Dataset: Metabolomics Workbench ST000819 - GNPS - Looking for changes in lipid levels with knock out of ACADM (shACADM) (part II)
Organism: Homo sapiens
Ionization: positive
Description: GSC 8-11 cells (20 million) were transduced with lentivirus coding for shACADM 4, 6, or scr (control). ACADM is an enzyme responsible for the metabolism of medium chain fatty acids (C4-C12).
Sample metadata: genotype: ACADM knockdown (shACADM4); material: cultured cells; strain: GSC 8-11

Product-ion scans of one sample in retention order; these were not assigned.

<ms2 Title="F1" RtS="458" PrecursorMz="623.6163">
<MZ>59.0646 282.2792 309.3271 310.3105 565.5644 621.6223 623.6156</MZ>
<RelativeIntensity>242 12 7 12 120 13 1000</RelativeIntensity>
</ms2>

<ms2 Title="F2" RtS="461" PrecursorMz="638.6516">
<MZ>59.0644 74.0985 264.2688 272.2439 282.2799 289.2592 290.2558 299.2996 310.3124 313.2722 314.2776 315.2757 315.2915 338.2700 340.2878 363.2822 364.2927 365.2959 523.4592 523.4807 529.4788 562.5529 565.5662 601.5152 603.5225 620.5952 621.5322</MZ>
<RelativeIntensity>275 183 70 34 97 35 72 51 54 201 225 114 59 53 70 100 178 154 93 66 50 48 837 40 1000 174 496</RelativeIntensity>
</ms2>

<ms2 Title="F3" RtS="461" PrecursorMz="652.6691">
<MZ>59.0642 88.1137 281.2947 282.2766 309.3267 310.3096 327.3337 565.5631 650.5755 652.6660</MZ>
<RelativeIntensity>8 169 8 11 7 13 7 139 6 1000</RelativeIntensity>
</ms2>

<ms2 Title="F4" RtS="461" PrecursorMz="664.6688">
<MZ>281.2933 282.2798 299.3048 309.3250 310.3089 327.3352 439.2002 440.2094 495.2601 496.2686 549.4912 552.3335 565.5642 608.3951 646.6079 664.6630</MZ>
<RelativeIntensity>42 48 56 64 82 101 40 34 54 98 73 99 1000 151 63 782</RelativeIntensity>
</ms2>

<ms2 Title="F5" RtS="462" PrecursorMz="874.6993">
<MZ>184.0729 816.6417</MZ>
<RelativeIntensity>110 1000</RelativeIntensity>
</ms2>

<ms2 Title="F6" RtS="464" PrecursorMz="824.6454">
<MZ>184.0724 683.5917 824.6443</MZ>
<RelativeIntensity>110 163 1000</RelativeIntensity>
</ms2>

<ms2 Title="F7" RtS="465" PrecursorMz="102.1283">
<MZ>58.0685 60.0484 60.0836 72.0826 74.0984 102.1285</MZ>
<RelativeIntensity>157 781 203 27 99 1000</RelativeIntensity>
</ms2>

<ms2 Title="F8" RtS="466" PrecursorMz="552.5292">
<MZ>252.2707 264.2672 282.2780 534.5231 552.5284</MZ>
<RelativeIntensity>32 612 297 444 1000</RelativeIntensity>
</ms2>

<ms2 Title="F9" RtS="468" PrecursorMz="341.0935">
<MZ>59.0634 88.1138 138.0887 152.0630 153.0701 165.0765 167.0887 169.0909 175.0223 197.0973 198.1508 215.0181 223.1041 229.0401 240.1513 243.1075 247.0414 265.0610 323.2309 324.1903 341.0918</MZ>
<RelativeIntensity>87 23 26 71 24 32 10 19 7 28 28 22 7 30 126 8 16 32 9 36 1000</RelativeIntensity>
</ms2>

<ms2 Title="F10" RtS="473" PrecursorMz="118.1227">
<MZ>58.0682 72.0828 74.0627 86.0981 100.1141 101.1227 118.1245</MZ>
<RelativeIntensity>139 168 32 1000 78 87 868</RelativeIntensity>
</ms2>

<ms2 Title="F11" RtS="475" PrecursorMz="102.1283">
<MZ>58.0686 60.0484 60.0844 72.0842 74.0989 102.1284</MZ>
<RelativeIntensity>164 702 195 25 106 1000</RelativeIntensity>
</ms2>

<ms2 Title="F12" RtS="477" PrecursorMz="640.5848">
<MZ>88.1136 339.2867 340.2925 341.2963 577.5710 595.5781 605.5338 623.5536 640.5765</MZ>
<RelativeIntensity>26 175 324 259 113 30 646 78 1000</RelativeIntensity>
</ms2>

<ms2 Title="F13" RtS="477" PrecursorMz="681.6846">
<MZ>59.0662 88.1142 264.2692 495.2607 496.2666 552.3309 576.5695 594.5543 594.5792 608.3917 664.4543 681.6758</MZ>
<RelativeIntensity>34 259 31 31 93 107 156 23 92 212 718 1000</RelativeIntensity>
</ms2>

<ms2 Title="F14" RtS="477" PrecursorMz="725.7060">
<MZ>86.0965 88.1086 131.0820 132.1376 605.5473 638.6025 643.5215 643.5626 643.5887 666.4691 708.5949 708.6287 725.7138</MZ>
<RelativeIntensity>27 28 22 621 120 49 597 37 99 57 65 26 1000</RelativeIntensity>
</ms2>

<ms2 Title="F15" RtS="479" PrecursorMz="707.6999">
<MZ>59.0638 88.1140 184.0735 185.0735 236.2294 262.2401 264.2673 566.5607 602.5679 602.5904 608.6093 620.5997 649.6460 689.4952 707.6952</MZ>
<RelativeIntensity>13 198 34 44 15 12 23 36 39 64 14 38 19 15 1000</RelativeIntensity>
</ms2>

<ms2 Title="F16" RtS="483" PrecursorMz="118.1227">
<MZ>58.0676 72.0830 74.0627 86.0977 100.1130 101.1214 118.1244</MZ>
<RelativeIntensity>125 161 39 1000 43 103 928</RelativeIntensity>
</ms2>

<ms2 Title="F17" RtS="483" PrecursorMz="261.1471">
<MZ>54.9915 81.0698 98.9751 99.9792 105.0615 140.0006 140.9937 141.0076 141.0421 158.9927 159.0313 159.9943 160.0048 160.0339 200.0216 201.0220 201.0528 201.0625 201.0860 208.1815 226.1012 226.1256 226.1500 226.1871 243.1458 243.2141 244.1284 244.1514 244.1593</MZ>
<RelativeIntensity>88 107 1000 327 91 452 123 242 176 318 356 113 131 469 126 379 252 204 84 43 45 312 45 89 185 185 185 232 46</RelativeIntensity>
</ms2>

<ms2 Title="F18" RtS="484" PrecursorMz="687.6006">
<MZ>59.0631 392.2864 605.4858 605.5118 622.3533 687.5923</MZ>
<RelativeIntensity>146 10 36 137 48 1000</RelativeIntensity>
</ms2>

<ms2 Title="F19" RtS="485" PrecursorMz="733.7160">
<MZ>88.1128 184.0755 185.0708 262.2531 264.2694 272.1016 285.2396 286.2451 313.2739 314.2762 336.3386 341.3013 342.3084 369.3314 370.3352 392.2840 393.2950 420.3154 420.3271 421.3258 436.2884 449.3552 592.5718 628.5990 646.6078 646.6367 715.5886 733.7139</MZ>
<RelativeIntensity>208 68 15 25 38 29 21 25 212 199 20 75 98 31 19 54 69 35 71 141 15 16 229 264 103 41 19 1000</RelativeIntensity>
</ms2>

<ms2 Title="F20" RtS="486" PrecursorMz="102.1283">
<MZ>57.0755 58.0688 60.0484 60.0856 61.0696 72.0840 74.0987 84.0826 102.1292</MZ>
<RelativeIntensity>19 155 530 228 18 29 111 18 1000</RelativeIntensity>
</ms2>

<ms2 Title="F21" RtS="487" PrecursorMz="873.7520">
<MZ>184.0723 815.6951 873.7486</MZ>
<RelativeIntensity>133 1000 198</RelativeIntensity>
</ms2>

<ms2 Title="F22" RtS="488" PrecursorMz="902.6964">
<MZ>184.0728 761.6342 815.6968 843.5972 844.6758 902.6945</MZ>
<RelativeIntensity>126 25 264 16 489 1000</RelativeIntensity>
</ms2>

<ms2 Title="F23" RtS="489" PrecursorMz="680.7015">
<MZ>88.1134 309.3233 310.3094 327.3360 495.2647 551.3246 593.5951 607.3894 663.4467 680.6992</MZ>
<RelativeIntensity>197 12 20 16 21 23 172 36 157 1000</RelativeIntensity>
</ms2>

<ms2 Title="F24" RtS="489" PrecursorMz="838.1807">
<MZ>654.6104 655.6172 778.6028 779.6132 838.1765</MZ>
<RelativeIntensity>688 158 1000 292 324</RelativeIntensity>
</ms2>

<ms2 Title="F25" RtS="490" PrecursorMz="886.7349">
<MZ>184.0723 386.2706 648.6398 656.5772 745.6292 826.5689 828.6756 868.6398 886.7307</MZ>
<RelativeIntensity>52 27 22 19 19 32 591 19 1000</RelativeIntensity>
</ms2>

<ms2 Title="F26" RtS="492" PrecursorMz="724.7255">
<MZ>59.0651 86.0983 132.1382 361.2675 429.3693 600.5023 609.5632 626.5143 642.5707 648.6241 664.4310 666.6403 707.6292</MZ>
<RelativeIntensity>227 57 1000 75 63 37 38 51 64 103 131 39 54</RelativeIntensity>
</ms2>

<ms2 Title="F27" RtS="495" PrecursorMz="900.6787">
<MZ>184.0679 615.6359 633.6373 695.6248 715.6531 717.6166 759.6281 781.6346 795.6673 795.6929 813.6561 813.6852 813.7124 840.5750 840.6737 840.6995 841.6017 842.6892 900.6678</MZ>
<RelativeIntensity>5 7 9 6 166 13 17 6 11 16 12 8 8 28 6 21 81 25 1000</RelativeIntensity>
</ms2>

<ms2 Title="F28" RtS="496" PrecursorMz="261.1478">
<MZ>54.9930 67.0624 98.9768 99.0321 99.9790 119.0580 139.9998 140.0049 141.0074 142.0320 143.1537 158.9968 159.0297 159.9971 160.0376 180.1835 189.1658 201.0292 201.0599 201.0902 226.1492 244.1463 244.1693</MZ>
<RelativeIntensity>35 39 1000 95 453 52 239 56 268 170 57 623 240 331 331 96 65 34 303 253 179 74 111</RelativeIntensity>
</ms2>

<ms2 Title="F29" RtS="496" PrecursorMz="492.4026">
<MZ>88.1130 101.1066 102.1291 251.0493 363.1749 391.2871 419.2329 475.2609 475.2901 475.3159 475.4065 492.4054</MZ>
<RelativeIntensity>33 61 1000 43 236 54 168 55 272 52 54 871</RelativeIntensity>
</ms2>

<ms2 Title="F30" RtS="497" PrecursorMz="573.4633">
<MZ>59.0636 239.2373 240.2322 313.2705 314.2717 384.3118 538.4860 538.5266 538.5810 556.5363 573.4658</MZ>
<RelativeIntensity>223 15 15 152 190 19 11 334 11 313 1000</RelativeIntensity>
</ms2>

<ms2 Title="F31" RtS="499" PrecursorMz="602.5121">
<MZ>88.0737 88.1128 212.1231 525.2068</MZ>
<RelativeIntensity>79 1000 315 86</RelativeIntensity>
</ms2>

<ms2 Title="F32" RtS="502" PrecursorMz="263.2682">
<MZ>82.9995 86.0980 101.0088 132.1384 143.0546 146.1562 203.1113 263.2690</MZ>
<RelativeIntensity>34 123 39 1000 45 41 52 276</RelativeIntensity>
</ms2>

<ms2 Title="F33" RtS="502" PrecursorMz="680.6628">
<MZ>59.0644 264.2692 495.2611 551.3277 604.6006 607.3900 622.6165 663.4504 678.5013 680.6635</MZ>
<RelativeIntensity>207 13 19 15 56 29 13 107 8 1000</RelativeIntensity>
</ms2>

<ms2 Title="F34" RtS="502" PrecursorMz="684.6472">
<MZ>59.0646 88.1139 280.2631 282.2810 300.2847 334.2899 597.5061 605.6202 607.6069 624.3151 648.6229 666.6423 667.4891 667.5547 684.6462</MZ>
<RelativeIntensity>9 46 25 32 10 19 14 18 29 11 138 259 11 23 1000</RelativeIntensity>
</ms2>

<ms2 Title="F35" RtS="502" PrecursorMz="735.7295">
<MZ>88.1136 264.2685 612.6082 630.6145 648.6268 735.7308</MZ>
<RelativeIntensity>318 38 24 285 125 1000</RelativeIntensity>
</ms2>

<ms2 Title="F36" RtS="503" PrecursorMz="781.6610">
<MZ>132.1387 133.1418 134.1425 264.2656 390.3073 463.2915 464.2702 630.6185 640.5770 648.6275 696.5645 721.5811 721.6729 746.6372 781.6544</MZ>
<RelativeIntensity>478 165 38 52 68 31 31 261 60 149 43 1000 39 35 696</RelativeIntensity>
</ms2>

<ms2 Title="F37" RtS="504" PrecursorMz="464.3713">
<MZ>74.0978 88.1137 149.0233 171.1544 341.0233 343.0039 343.0187 429.3628 447.1187 447.2224 447.3409 464.3714</MZ>
<RelativeIntensity>718 44 38 31 115 29 101 65 324 66 25 1000</RelativeIntensity>
</ms2>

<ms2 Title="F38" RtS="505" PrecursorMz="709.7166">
<MZ>59.0630 88.1134 264.2675 282.2800 586.5892 604.5950 622.6091 630.6170 632.6201 633.6187 650.6307 709.7098</MZ>
<RelativeIntensity>19 230 40 8 14 194 70 10 27 10 11 1000</RelativeIntensity>
</ms2>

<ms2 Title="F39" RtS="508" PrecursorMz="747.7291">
<MZ>264.2682 430.3346 431.3265 606.5513 612.6064 630.6108 648.6273 656.6241 747.7308</MZ>
<RelativeIntensity>176 53 38 68 86 1000 390 77 477</RelativeIntensity>
</ms2>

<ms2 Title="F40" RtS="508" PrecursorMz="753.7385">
<MZ>88.1145 132.1376 369.2035 389.3039 390.3022 654.6194 671.6061 671.6380 735.5244 736.6502 753.7359</MZ>
<RelativeIntensity>39 699 22 46 34 89 447 60 21 42 1000</RelativeIntensity>
</ms2>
